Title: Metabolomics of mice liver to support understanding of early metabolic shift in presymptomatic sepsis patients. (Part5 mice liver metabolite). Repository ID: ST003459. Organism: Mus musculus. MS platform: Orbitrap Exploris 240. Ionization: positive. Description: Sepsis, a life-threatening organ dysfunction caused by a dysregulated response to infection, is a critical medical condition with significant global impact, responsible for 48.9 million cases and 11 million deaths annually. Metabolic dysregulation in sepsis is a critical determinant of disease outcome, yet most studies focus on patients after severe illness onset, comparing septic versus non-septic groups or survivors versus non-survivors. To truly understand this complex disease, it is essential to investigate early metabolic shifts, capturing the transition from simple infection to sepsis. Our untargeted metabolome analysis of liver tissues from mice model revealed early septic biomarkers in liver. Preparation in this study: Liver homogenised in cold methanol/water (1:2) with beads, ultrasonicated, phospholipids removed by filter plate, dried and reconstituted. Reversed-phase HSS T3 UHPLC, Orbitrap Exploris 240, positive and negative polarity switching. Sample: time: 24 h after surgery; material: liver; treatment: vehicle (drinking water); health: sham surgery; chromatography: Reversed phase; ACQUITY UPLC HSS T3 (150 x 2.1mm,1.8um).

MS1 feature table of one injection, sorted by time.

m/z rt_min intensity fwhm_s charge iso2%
540.447 13.11 2.3e5 8 1 -
87.077 13.14 2.4e5 22 - -
496.421 13.15 2.3e5 9 1 -
452.395 13.21 2.3e5 7 1 -
584.473 13.26 2.4e5 10 1 -
540.447 13.33 2.7e5 10 1 -
346.274 13.37 5.6e5 6 1 -
496.421 13.38 2.7e5 11 1 -
452.395 13.44 2.1e5 11 1 -
503.822 13.65 1.5e6 2 - -
471.795 13.65 6.5e5 3 - -
470.812 13.65 5.5e5 2 - -
483.816 13.65 4.6e5 3 - -
294.920 13.65 3.4e5 3 - -
521.773 13.65 2.2e5 5 - -
366.373 13.75 2.3e5 32 1 -
485.811 13.76 1.9e6 3 - -
503.821 13.76 9.4e5 3 - -
471.795 13.76 4.4e5 3 - -
470.812 13.76 4.4e5 3 - -
483.816 13.76 3.6e5 3 - -
628.499 13.78 1.8e5 7 - -
503.822 13.83 1.2e6 3 - -
471.795 13.83 5.9e5 3 - -
470.812 13.83 5.1e5 3 - -
294.920 13.83 4.1e5 3 - -
584.473 13.84 2.5e5 7 1 -
540.447 13.89 2.4e5 8 1 -
496.421 13.96 3.0e5 7 1 -
485.811 13.99 1.2e6 3 - -
503.822 13.99 5.6e5 3 - -
471.796 13.99 3.2e5 3 - -
470.812 13.99 2.7e5 3 - -
452.395 14.02 2.7e5 7 1 -
303.289 14.06 2.6e5 7 - -
408.368 14.09 2.0e5 9 - -
485.811 14.12 1.8e6 7 - -
503.822 14.12 1.0e6 7 - -
471.796 14.12 5.0e5 5 - -
483.816 14.12 3.2e5 7 - -
294.920 14.12 3.0e5 7 - -
470.812 14.13 4.1e5 7 - -
517.837 14.16 3.0e5 6 - -
489.805 14.16 2.8e5 6 - -
507.793 14.16 2.7e5 7 - -
453.785 14.16 2.6e5 7 - -
670.233 14.16 2.5e5 44 - -
486.812 14.16 2.3e5 7 - -
488.822 14.16 2.3e5 7 - -
521.773 14.16 2.1e5 9 - -
501.826 14.16 1.9e5 5 - -
548.452 14.25 1.8e5 28 - -
654.259 14.29 5.6e5 47 - -
649.303 14.33 3.4e5 47 - -
632.277 14.38 2.4e5 45 - -
356.279 14.47 1.8e5 8 - -
412.378 14.83 2.4e5 9 1 -
362.298 14.89 2.1e5 9 - -
628.194 14.92 3.0e5 8 1 -
485.811 14.96 1.6e6 3 - -
503.822 14.96 9.6e5 3 - -
471.796 14.96 4.5e5 3 - -
470.812 14.96 3.2e5 3 - -
